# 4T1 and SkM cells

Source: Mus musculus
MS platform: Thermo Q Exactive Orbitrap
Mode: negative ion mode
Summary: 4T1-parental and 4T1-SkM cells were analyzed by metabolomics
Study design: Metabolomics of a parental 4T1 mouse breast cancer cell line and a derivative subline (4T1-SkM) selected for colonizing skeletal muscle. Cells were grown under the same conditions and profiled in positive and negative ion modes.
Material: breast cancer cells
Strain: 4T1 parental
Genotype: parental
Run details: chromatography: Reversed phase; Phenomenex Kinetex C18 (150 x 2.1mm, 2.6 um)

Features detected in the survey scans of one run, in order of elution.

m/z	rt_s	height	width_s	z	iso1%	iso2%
271.228	118	7.9e3	9	-	-	-
325.166	118	7.8e3	2	-	-	-
373.242	118	7.3e3	4	-	-	-
133.991	118	6.8e3	8	-	-	-
760.513	118	6.8e3	6	-	-	-
372.140	118	5.6e3	6	-	-	-
748.526	118	4.8e3	5	-	-	-
343.213	118	5.1e4	2	-	-	-
443.196	118	3.7e4	12	1	28	-
832.608	118	3.6e4	9	1	48	15
309.171	118	3.6e4	2	-	-	-
818.593	118	3.0e4	8	1	51	18
235.170	118	2.8e4	2	-	-	-
778.561	118	2.4e4	7	1	53	-
412.171	118	2.2e4	17	-	-	-
830.592	118	1.9e4	10	1	59	-
834.530	118	1.3e4	7	1	49	-
857.675	118	1.2e4	6	-	-	-
788.544	118	1.1e4	8	1	49	-
427.201	118	9.8e3	9	-	-	-
790.596	118	9.5e3	7	-	-	-
810.530	118	8.7e3	7	1	54	-
482.254	118	8.5e3	6	-	-	-
381.196	118	7.3e3	8	-	-	-
439.274	118	7.2e3	2	-	-	-
856.607	118	6.8e3	9	-	-	-
858.621	118	6.0e3	7	-	-	-
842.591	118	5.3e3	4	-	-	-
807.593	118	5.1e3	6	-	-	-
293.050	119	8.5e4	1	-	-	-
126.995	119	5.3e4	1	-	-	-
489.147	119	2.4e4	12	-	-	-
417.268	119	1.5e4	8	-	-	-
435.279	119	1.1e4	12	-	-	-
521.258	119	7.0e3	11	-	-	-
377.255	119	5.2e3	6	-	-	-
333.079	119	4.4e3	4	-	-	-
297.047	119	2.1e4	2	-	-	-
285.207	119	1.5e4	5	-	-	-
297.244	119	8.5e3	7	-	-	-
119.946	119	8.0e3	7	-	-	-
281.176	119	4.6e3	5	-	-	-
446.170	120	1.8e4	13	-	-	-
407.283	120	1.5e4	17	-	-	-
174.886	120	1.2e4	11	-	-	-
241.217	120	1.1e4	13	-	-	-
201.906	120	6.6e3	7	-	-	-
217.854	120	6.0e3	7	-	-	-
256.846	120	5.8e3	7	-	-	-
385.172	120	4.1e3	8	-	-	-
411.170	120	8.5e4	23	-	-	-
383.175	120	3.0e4	14	-	-	-
166.050	120	2.4e4	3	-	-	-
216.853	120	2.3e4	11	-	-	-
215.051	120	1.9e4	2	-	-	-
191.107	120	1.3e4	2	-	-	-
178.880	120	5.2e3	5	-	-	-
239.165	120	4.5e3	6	-	-	-
282.208	121	7.3e4	5	1	16	-
179.071	121	2.2e4	2	-	-	-
473.182	121	8.5e3	4	-	-	-
794.548	121	3.2e3	8	-	-	-
121.943	121	2.5e3	2	-	-	-
465.305	121	5.4e4	2	-	-	-
419.152	121	5.3e4	16	1	24	41
237.149	121	2.8e4	2	-	-	-
271.192	121	2.3e4	2	-	-	-
531.248	121	1.2e4	17	-	-	-
299.186	121	1.2e4	2	-	-	-
193.086	121	1.0e4	2	-	-	-
167.107	121	8.7e3	2	-	-	-
347.094	121	6.5e3	9	-	-	-
447.172	121	5.8e3	12	-	-	-
467.252	121	5.5e3	11	-	-	-
161.935	121	3.4e3	5	-	-	-
223.028	122	6.4e4	3	-	-	-
405.045	122	3.6e4	2	-	-	-
445.187	122	2.2e4	2	1	35	-
387.285	122	2.0e4	2	-	-	-
285.066	122	1.8e4	2	-	-	-
432.175	122	1.3e4	3	-	-	-
357.229	122	5.4e3	2	-	-	-
349.091	122	3.4e3	4	-	-	-
110.974	122	2.4e3	4	-	-	-
365.024	123	4.4e4	1	-	-	-
283.192	123	2.4e4	4	1	19	-
160.956	123	1.1e4	1	-	-	-
443.040	123	6.6e3	2	-	-	-
239.129	123	7.3e4	2	-	-	-
395.240	123	1.0e4	5	-	-	-
195.138	123	8.7e3	1	-	-	-
180.066	123	7.5e3	2	-	-	-
475.198	124	3.6e4	4	1	25	-
455.269	124	2.3e4	41	1	36	-
243.196	124	2.1e4	2	-	-	-
223.134	124	1.6e4	2	-	-	-
265.181	124	7.7e3	2	-	-	-
227.165	124	1.0e5	2	1	10	-
207.139	124	1.6e4	2	-	-	-
489.214	124	1.4e4	3	1	27	-
313.239	124	9.3e3	4	-	-	-
465.169	124	4.5e3	3	-	-	-
847.626	124	3.0e3	7	-	-	-
358.250	124	2.8e3	3	-	-	-
248.960	124	2.8e3	8	-	-	-
451.256	124	2.7e3	9	-	-	-
169.123	125	5.3e3	4	-	-	-
296.223	125	3.5e3	4	-	-	-
279.197	125	1.0e5	3	1	17	-
279.160	125	1.9e4	2	-	-	-
873.407	125	1.5e4	3	-	-	-
887.423	125	9.8e3	3	-	-	-
371.244	125	9.4e3	3	-	-	-
532.250	125	4.9e3	13	-	-	-
863.378	125	4.6e3	3	-	-	-
267.197	125	4.3e3	4	-	-	-
211.133	126	2.9e4	3	-	-	-
487.419	126	2.9e4	2	-	-	-
255.197	126	1.2e4	3	-	-	-
335.223	126	4.0e3	2	-	-	-
789.498	126	3.1e3	4	-	-	-
479.118	126	5.2e3	15	-	-	-
421.148	127	1.8e4	6	-	-	-
180.989	127	3.8e3	4	-	-	-
755.427	127	3.1e3	5	-	-	-
327.218	127	3.0e3	7	-	-	-
481.116	127	3.0e3	12	-	-	-
514.239	127	2.4e3	8	-	-	-
90.008	127	4.1e4	6	-	-	-
521.171	127	4.1e4	2	-	-	-
116.024	127	1.7e4	6	-	-	-
118.003	127	9.5e3	4	-	-	-
413.196	127	9.2e3	2	-	-	-
66.008	127	5.5e3	4	-	-	-
257.212	127	5.4e3	4	-	-	-
165.019	127	1.8e3	6	-	-	-
130.040	128	3.1e4	3	-	-	-
225.149	128	1.8e4	3	-	-	-
120.019	128	1.7e4	4	-	-	-
147.030	128	1.5e4	5	-	-	-
124.014	128	1.4e4	2	-	-	-
281.213	128	1.1e4	2	-	-	-
391.269	128	3.4e3	14	-	-	-
136.014	128	2.9e3	3	-	-	-
123.019	128	2.6e3	3	-	-	-
147.945	128	2.2e3	5	-	-	-
313.079	128	5.7e4	2	-	-	-
109.039	128	2.2e4	3	-	-	-
122.035	128	2.1e4	4	-	-	-
108.019	128	2.0e4	4	-	-	-
99.019	128	2.0e4	3	-	-	-
91.029	128	1.8e4	4	-	-	-
110.035	128	1.4e4	5	-	-	-
94.003	128	7.1e3	3	-	-	-
149.046	128	6.4e3	5	-	-	-
65.997	128	4.6e3	4	-	-	-
299.223	128	3.9e3	9	-	-	-
121.039	128	3.8e3	2	-	-	-
393.297	128	2.1e3	5	-	-	-
92.024	129	3.7e4	3	-	-	-
107.035	129	3.2e4	3	-	-	-
118.040	129	1.7e4	5	-	-	-
315.254	129	6.2e3	5	-	-	-
183.138	129	3.7e3	6	-	-	-
332.245	130	5.6e4	2	-	-	-
501.435	130	4.5e4	2	1	32	-
347.262	130	2.1e4	33	-	-	-
421.300	130	8.3e3	16	-	-	-
405.285	130	2.4e3	7	-	-	-
439.183	130	4.2e3	27	-	-	-
239.165	130	3.4e3	2	-	-	-
295.228	131	1.5e4	2	-	-	-
313.239	131	1.1e4	5	-	-	-
319.228	132	2.8e4	2	-	-	-
271.228	132	2.3e4	3	-	-	-
546.266	132	2.6e3	7	-	-	-
145.051	132	6.5e4	2	-	-	-
130.040	132	6.0e4	2	-	-	-
90.008	132	5.8e4	2	-	-	-
92.024	132	5.0e4	2	-	-	-
147.030	132	4.9e4	2	-	-	-
122.035	132	4.7e4	2	-	-	-
120.019	132	4.2e4	2	-	-	-
157.051	132	4.1e4	2	-	-	-
134.035	132	3.3e4	2	-	-	-
141.019	132	2.7e4	4	-	-	-
121.051	132	2.7e4	2	-	-	-
124.014	132	2.5e4	3	-	-	-
159.067	132	2.5e4	2	-	-	-
221.154	132	2.2e4	2	-	-	-
170.046	132	2.1e4	2	-	-	-
159.030	132	2.1e4	2	-	-	-
163.062	132	1.9e4	2	-	-	-
145.014	132	1.7e4	5	-	-	-
155.035	132	1.7e4	4	-	-	-
161.046	132	1.6e4	3	-	-	-
143.035	132	1.6e4	3	-	-	-
158.046	132	1.6e4	2	-	-	-
156.031	132	1.5e4	5	-	-	-
133.014	132	1.4e4	3	-	-	-
